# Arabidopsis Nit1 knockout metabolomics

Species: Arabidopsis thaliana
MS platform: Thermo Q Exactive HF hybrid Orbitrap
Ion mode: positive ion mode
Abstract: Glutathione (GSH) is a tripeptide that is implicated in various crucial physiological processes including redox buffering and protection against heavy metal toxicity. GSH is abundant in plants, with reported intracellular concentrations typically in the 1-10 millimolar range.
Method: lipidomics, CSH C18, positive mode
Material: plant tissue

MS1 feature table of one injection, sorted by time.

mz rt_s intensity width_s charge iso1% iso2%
269.201 69 2.6e7 2 1 20 2
444.309 72 1.9e7 3 1 23 4
486.356 72 1.0e7 3 1 24 4
399.251 72 2.5e8 2 1 20 3
421.233 72 9.0e6 2 1 20 3
279.159 72 8.5e7 3 1 18 2
149.023 72 5.8e7 2 1 9 1
324.217 72 2.6e7 3 1 20 2
301.141 72 2.1e7 3 1 17 2
205.086 72 1.4e7 3 1 14 -
466.293 76 1.6e7 3 1 23 4
395.277 76 1.1e7 3 1 23 -
332.331 87 7.8e6 3 1 26 3
375.322 97 7.5e6 3 1 21 3
375.251 101 9.3e6 2 1 22 4
510.356 103 8.4e7 3 1 28 5
532.338 103 1.3e7 3 1 27 5
502.317 113 6.5e7 3 1 33 6
530.348 113 4.9e7 3 1 35 7
485.290 113 2.8e7 3 1 30 6
507.272 113 1.2e7 3 1 31 7
798.493 118 6.6e6 3 1 47 13
149.024 123 6.0e6 3 - - -
377.267 129 7.7e6 3 1 21 3
601.426 131 4.1e7 2 1 42 10
583.415 131 1.3e7 2 1 43 10
149.024 131 6.8e6 2 - - -
600.418 131 6.5e6 3 - - -
583.416 138 1.7e7 3 1 44 10
601.425 138 1.6e7 3 1 41 10
420.332 139 1.2e7 3 1 23 3
601.425 144 5.6e7 3 1 42 10
583.415 144 2.1e7 4 1 45 9
565.405 144 8.0e6 3 1 45 12
623.408 144 7.1e6 3 1 46 11
600.418 144 9.6e6 4 - - -
297.279 144 8.0e6 3 1 20 2
270.316 144 5.9e6 4 1 20 1
149.024 144 7.0e6 5 - - -
800.508 145 1.4e7 3 1 41 12
654.333 150 7.3e6 3 1 36 8
826.524 152 1.2e7 4 1 47 14
353.267 155 5.4e7 3 1 21 3
331.285 155 1.2e7 3 1 20 3
348.311 155 8.2e6 3 1 20 3
638.440 156 1.4e7 3 1 37 7
601.426 158 6.6e7 3 1 45 10
784.477 158 1.5e7 3 1 47 12
228.196 170 2.7e7 2 1 14 1
431.385 170 1.8e7 3 1 27 4
408.309 170 1.0e7 3 1 27 4
270.243 170 6.6e6 2 1 19 -
226.180 170 1.0e7 3 1 13 -
601.426 173 5.3e7 3 1 43 9
149.024 173 1.0e7 23 - - -
785.482 176 1.8e7 2 1 47 14
601.426 178 1.1e8 2 1 43 10
828.540 178 3.5e7 2 1 47 14
783.467 178 1.5e7 3 1 48 -
583.415 178 8.2e6 2 1 46 11
228.196 178 3.3e7 2 1 14 -
244.191 178 1.3e7 2 1 15 1
431.385 178 1.2e7 2 1 27 5
226.180 178 8.1e6 2 1 17 -
270.243 178 6.3e6 2 1 19 -
408.309 179 7.7e6 3 1 26 3
367.282 180 1.6e7 2 1 22 3
786.492 182 5.2e7 2 1 43 11
808.475 182 7.0e6 2 1 42 12
785.482 183 1.9e7 2 - - -
149.024 183 1.4e7 11 - - -
601.426 184 6.2e7 4 1 43 10
783.467 184 8.1e6 4 1 48 -
585.431 186 3.8e7 2 1 43 9
284.295 187 2.0e7 2 1 19 2
381.300 189 3.8e7 2 1 25 3
399.311 190 1.0e7 3 1 23 5
416.337 190 2.9e8 2 1 26 4
421.293 190 1.5e8 3 1 26 4
339.290 190 2.4e7 2 1 23 2
783.466 190 7.4e6 2 1 51 -
444.369 190 6.4e6 3 1 32 7
804.540 191 3.2e7 2 1 45 12
310.311 192 1.4e7 3 1 21 2
601.426 193 6.8e7 3 1 43 10
583.415 193 7.2e6 3 - - -
130.159 193 1.0e7 40 1 10 -
585.431 194 2.1e7 2 1 41 10
149.024 194 1.9e7 13 - - -
784.474 194 1.4e7 2 1 63 27
762.493 195 9.5e7 3 1 44 12
381.298 196 5.1e8 2 1 23 3
739.607 196 5.8e7 2 1 48 13
601.426 196 4.9e7 3 1 43 10
397.272 196 8.2e6 2 1 21 6
824.553 196 8.2e6 2 1 48 21
359.316 196 1.8e8 2 1 23 3
376.343 196 1.7e8 2 1 23 3
341.305 196 3.8e7 2 1 22 3
267.269 196 7.4e6 2 1 20 -
611.468 197 6.8e6 3 1 40 11
808.558 197 6.2e6 3 1 49 16
813.513 197 1.1e7 2 1 54 13
788.508 197 9.4e6 2 1 50 11
736.493 198 6.1e6 2 1 43 8
336.326 198 1.1e7 2 1 25 -
811.498 198 6.8e6 3 1 54 -
585.431 199 2.5e7 2 1 44 9
394.296 201 1.2e7 2 1 25 3
149.024 206 4.3e7 8 1 18 -
279.159 206 3.6e7 36 1 16 -
391.285 207 5.4e8 2 1 26 4
551.426 207 4.5e8 2 1 44 10
149.024 207 8.7e7 2 1 9 -
568.428 207 3.8e7 2 - - -
569.434 207 2.6e7 2 1 30 5
613.426 207 1.7e7 2 1 51 9
436.342 207 1.5e7 3 1 27 5
478.390 207 1.3e7 2 1 32 6
567.420 207 1.2e7 2 - - -
413.266 207 9.3e6 3 1 26 4
371.316 208 2.4e8 2 1 24 4
388.343 208 7.3e7 2 1 25 3
416.374 208 2.1e7 2 1 25 4
458.421 208 6.6e6 2 1 31 -
585.431 209 1.0e7 4 1 38 9
636.461 209 6.8e6 2 1 34 10
856.525 209 3.7e7 2 1 53 17
872.529 209 7.3e6 2 1 44 16
808.553 209 5.9e6 3 1 52 17
338.342 210 7.4e6 2 1 23 -
595.473 210 5.9e6 3 1 45 12
736.501 211 2.4e7 2 1 45 56
741.456 211 1.9e7 2 1 47 12
772.490 213 7.9e6 2 1 44 10
750.508 213 1.1e8 2 1 45 13
926.585 215 1.9e8 2 1 56 18
931.540 215 5.8e7 4 1 56 17
585.452 215 2.2e7 2 1 36 8
149.024 215 1.7e7 3 - - -
790.524 215 1.9e7 2 1 47 14
448.400 215 7.4e6 4 1 28 5
186.058 218 1.1e7 42 - - -
312.327 218 9.9e6 2 1 20 -
351.269 218 6.6e6 2 1 27 3
767.472 219 8.7e6 3 1 48 18
431.179 220 5.1e7 2 1 27 3
338.342 221 3.6e8 3 1 24 3
675.678 221 9.0e7 2 1 50 12
360.324 221 4.1e7 3 1 23 3
788.545 221 6.3e6 3 1 43 23
755.472 221 1.9e7 2 1 43 11
750.516 221 1.7e7 2 1 45 14
850.597 221 8.5e6 3 1 56 21
774.565 221 8.0e6 2 1 47 19
429.373 223 4.0e7 2 1 33 5
764.524 223 1.3e7 3 1 46 10
784.550 224 8.8e6 3 1 48 11
858.541 224 2.8e7 3 1 50 18
149.024 224 2.1e7 9 - - -
130.159 225 1.2e7 35 - - -
551.426 225 4.6e7 4 1 45 9
874.545 225 1.0e7 3 1 51 16
597.489 225 9.0e6 3 1 44 10
568.428 226 1.1e7 4 1 45 11
377.284 226 8.9e6 3 1 30 4
740.524 226 1.7e7 3 1 42 11
419.316 226 1.6e7 8 1 29 5
762.511 226 7.3e6 3 1 46 -
743.472 228 3.4e7 2 1 46 12
738.517 228 3.3e7 2 1 45 -
710.477 228 1.3e7 5 - - -
752.524 231 1.5e8 3 1 47 13
928.601 231 9.4e7 2 1 55 18
933.556 231 5.9e7 2 1 56 19
587.467 231 1.0e7 1 1 38 10
769.486 231 5.4e7 2 1 48 14
818.555 231 1.0e7 2 1 53 15
792.566 232 7.4e6 4 1 50 16
130.159 232 8.6e6 2 - - -
764.532 233 3.7e9 3 1 48 13
585.452 233 5.1e8 3 1 41 9
335.258 233 4.3e7 3 1 24 -
307.227 233 3.8e7 3 1 18 -
191.129 233 3.5e7 3 2 12 -
567.441 233 2.7e7 3 1 41 -
191.135 233 2.7e7 3 2 12 -
191.380 233 1.7e7 3 - - -
191.386 233 1.2e7 3 - - -
729.493 233 6.2e6 2 1 41 -
747.505 233 1.4e7 3 1 52 13
551.426 234 3.6e7 2 1 39 10
194.882 235 9.2e6 3 - - -
130.159 235 7.2e6 4 - - -
778.539 235 1.9e9 3 1 49 13
194.631 235 1.9e7 3 2 13 -
194.637 235 1.3e7 3 2 14 -
194.888 235 6.3e6 3 - - -
954.617 237 9.1e8 3 1 56 19
613.483 237 1.0e8 3 1 45 10
959.572 237 1.6e7 3 1 59 17
238.650 237 9.4e6 3 2 19 -
238.657 237 5.9e6 3 2 18 -
834.541 238 1.8e8 2 1 49 18
752.532 238 5.9e6 2 1 50 14
934.642 239 8.1e6 2 1 65 26
760.514 239 4.1e8 3 1 45 12
571.473 239 2.9e8 3 1 41 -
743.487 239 1.0e8 3 1 45 12
740.524 239 1.7e7 3 1 43 11
594.474 239 1.2e7 3 1 43 -
397.383 239 1.1e7 3 1 35 4
573.487 241 1.0e8 3 1 36 7
850.545 241 7.5e7 3 1 49 14
833.519 241 3.4e7 2 - - -
818.555 241 1.8e7 2 1 48 -
848.581 241 9.4e6 2 1 50 19
788.546 241 8.6e6 4 1 49 65
860.557 241 6.4e6 4 1 48 15
766.539 241 3.7e7 3 1 43 11
736.493 241 7.7e7 3 1 45 12
734.522 242 6.0e6 2 1 51 -
784.550 243 9.7e6 4 1 50 14
728.524 243 6.8e7 2 1 45 11
904.601 244 6.5e6 3 1 49 17
909.556 244 6.1e6 2 1 51 17
130.159 244 1.2e7 13 - - -
160.076 244 6.7e6 2 1 13 -
279.159 245 2.8e7 17 - - -
758.498 245 1.3e7 3 1 43 -
939.550 245 7.3e6 3 1 80 43
740.532 246 3.2e7 2 1 46 17
712.493 246 3.1e7 6 1 42 11
745.487 246 1.6e7 2 1 47 12
186.058 247 1.0e7 12 1 8 -
728.524 249 7.1e7 3 1 43 11
754.540 250 3.3e8 3 1 46 12
762.529 250 7.9e7 3 1 46 17
573.488 250 6.4e7 3 1 40 9
930.616 250 3.9e7 3 1 54 19
149.024 250 2.1e7 15 1 9 -
745.503 250 1.9e7 3 1 41 11
935.572 250 1.3e7 3 1 56 19
391.285 250 6.8e6 17 1 29 -
767.486 250 6.1e6 3 1 38 -
904.600 250 6.1e6 2 1 53 16
794.579 252 1.1e7 3 1 52 15
766.548 252 8.6e8 2 1 49 14
587.468 252 1.2e8 2 1 40 8
771.502 252 5.1e7 2 1 47 13
335.258 252 1.2e7 2 1 25 -
570.510 252 1.2e7 2 1 39 8
309.243 252 1.0e7 2 1 23 -
569.457 252 9.4e6 2 1 42 -
191.633 252 8.9e6 2 2 13 -
732.563 252 5.3e7 2 1 42 12
130.159 253 1.0e7 6 - - -
780.555 254 2.4e9 4 1 48 13
195.135 254 2.6e7 4 2 13 -
195.141 254 1.7e7 4 2 13 -
195.386 254 1.2e7 4 - - -
195.392 254 7.8e6 4 - - -
474.416 254 1.4e7 3 1 32 -
956.631 256 1.5e8 3 1 59 19
616.499 256 7.2e6 4 1 25 -
836.556 257 6.2e7 3 1 48 17
797.518 257 2.1e7 4 1 53 14
792.563 257 2.8e9 3 1 50 14
613.483 257 3.8e8 3 1 43 11
335.258 257 5.0e7 3 1 26 2
198.137 257 2.8e7 3 2 15 -
198.143 257 2.0e7 3 2 14 -
595.472 257 1.7e7 3 1 54 14
198.388 257 1.4e7 3 - - -
775.538 257 1.0e7 3 1 50 10
198.394 257 9.5e6 3 - - -
762.529 259 3.1e8 3 1 46 11
573.488 259 2.9e8 2 1 42 -
745.503 259 8.0e7 3 1 43 10
742.539 259 6.8e7 3 1 47 11
820.596 259 1.2e7 5 1 54 -
850.597 259 9.7e6 2 1 49 14
425.802 259 6.4e6 3 2 35 -
130.159 260 9.5e6 3 - - -
575.504 261 9.4e7 3 1 40 9
852.561 261 6.6e7 4 1 50 14
835.534 261 3.7e7 3 1 43 14
806.570 262 5.0e7 3 1 49 14
738.508 262 3.9e8 2 1 47 12
982.647 262 5.2e7 2 1 57 20
768.555 262 5.0e7 3 1 49 13
754.541 262 2.3e7 3 1 46 -
987.603 264 1.1e7 3 1 61 20
730.540 265 5.5e7 3 1 44 11
688.493 265 2.0e7 6 1 40 10
760.514 265 1.2e7 3 1 50 -
186.058 265 1.0e7 13 1 8 5
714.508 266 2.2e7 7 1 43 12
279.159 267 2.9e7 15 1 18 2
149.024 267 1.9e7 9 - - -
404.779 267 7.6e6 3 2 52 -
808.550 267 7.3e6 3 1 49 14
747.503 267 7.3e6 3 1 48 11
130.159 267 1.3e7 16 - - -
862.573 268 5.9e6 3 1 55 20
149.024 269 2.0e7 5 1 9 -
846.587 270 1.2e7 3 1 44 76
794.571 270 9.8e6 4 1 48 -
602.479 270 9.2e6 3 1 41 10
764.545 270 7.7e7 3 1 44 13
575.504 270 6.6e7 3 1 42 8
747.519 270 2.0e7 3 1 41 11
391.285 271 6.2e6 16 - - -
601.520 272 6.8e6 3 1 39 -
796.596 272 6.3e6 2 1 44 -
773.518 273 2.6e7 2 1 48 13
742.548 273 2.8e7 3 1 43 12
768.562 273 2.5e8 3 1 50 14
589.483 273 2.7e7 3 1 44 -
778.537 273 7.4e6 3 1 48 -
756.555 274 2.3e9 3 1 47 12
189.135 274 2.4e7 3 - - -
189.141 274 1.7e7 3 - - -
189.386 274 1.1e7 3 - - -
189.391 274 7.3e6 3 - - -
782.571 276 1.9e9 4 1 49 13
932.632 276 2.7e8 3 1 56 16
591.499 276 2.7e7 3 1 40 10
195.639 276 1.9e7 4 - - -
195.645 276 1.3e7 4 - - -
195.890 276 9.7e6 4 - - -
195.896 276 6.0e6 4 - - -
812.556 277 1.7e7 3 1 47 19
958.647 278 4.4e7 4 1 59 19
794.579 280 6.5e8 2 1 51 15
615.499 280 8.2e7 3 1 45 12
335.258 280 9.1e6 3 1 19 -
822.611 280 7.9e6 3 1 48 15
198.641 280 6.8e6 2 2 15 -
597.488 280 6.1e6 2 1 45 -
549.489 280 1.7e8 3 1 38 7
738.529 280 1.0e8 3 1 44 11
721.503 280 3.3e7 3 1 47 12
799.534 280 1.5e7 4 1 50 14
337.274 280 7.9e6 3 1 25 -
744.555 281 8.5e7 3 1 45 11
716.568 281 8.0e7 3 1 44 11
554.515 281 1.3e7 3 1 38 8
838.572 281 1.1e7 3 1 53 17
718.539 281 7.1e6 3 1 44 11
149.024 282 1.8e7 8 - - -
698.500 283 1.1e7 3 1 42 12
714.508 284 4.1e8 3 1 44 11
764.545 284 6.2e7 3 1 46 11
575.504 284 6.2e7 3 1 40 8
808.586 284 6.1e7 4 1 52 14
747.518 284 1.6e7 3 1 48 13
740.524 285 3.5e8 3 1 47 12
984.663 285 7.0e6 3 1 69 25
770.570 286 2.5e7 4 1 48 12
392.778 287 9.1e6 3 2 50 -
820.595 287 2.0e7 2 1 52 16
784.549 287 1.8e7 2 1 49 13
399.363 287 1.4e7 2 1 32 4
825.550 287 9.3e6 2 1 52 12
690.508 289 2.5e7 5 1 38 9
700.574 289 6.1e6 3 1 49 13
702.508 290 9.6e6 3 1 46 -
411.363 291 7.2e6 3 1 32 5
551.504 291 3.4e7 3 1 41 8
740.546 291 2.2e7 3 1 44 12
723.519 291 7.5e6 3 1 40 9
770.571 292 1.1e8 3 1 47 13
766.538 292 7.0e6 2 1 45 -
732.555 293 1.2e8 6 1 45 11
279.159 293 3.8e7 19 1 17 2
796.587 293 2.7e7 4 1 46 13
149.024 293 2.6e7 12 1 9 -
850.597 293 1.4e7 2 1 54 18
130.159 293 1.4e7 23 - - -
186.058 293 1.1e7 11 - - -
946.648 293 1.0e7 2 1 52 16
391.285 293 8.0e6 17 1 28 4
951.603 293 7.9e6 2 1 58 19
554.515 293 7.9e6 3 1 34 7
205.086 293 5.9e6 19 1 14 -
603.536 294 6.8e6 4 1 52 9
577.520 296 4.7e7 3 1 41 9
766.560 296 4.3e7 3 1 45 12
749.535 296 1.1e7 3 1 42 13
744.564 296 8.0e6 3 1 46 11
780.552 297 1.1e7 3 1 52 -
758.571 298 3.3e9 3 1 47 12
189.639 298 3.4e7 3 2 12 -
189.645 298 2.4e7 3 - - -
189.890 298 1.6e7 3 - - -
189.895 298 1.0e7 3 - - -
934.648 299 1.5e8 4 1 53 18
313.274 299 1.2e7 5 1 19 -
337.274 299 1.1e7 4 1 23 -
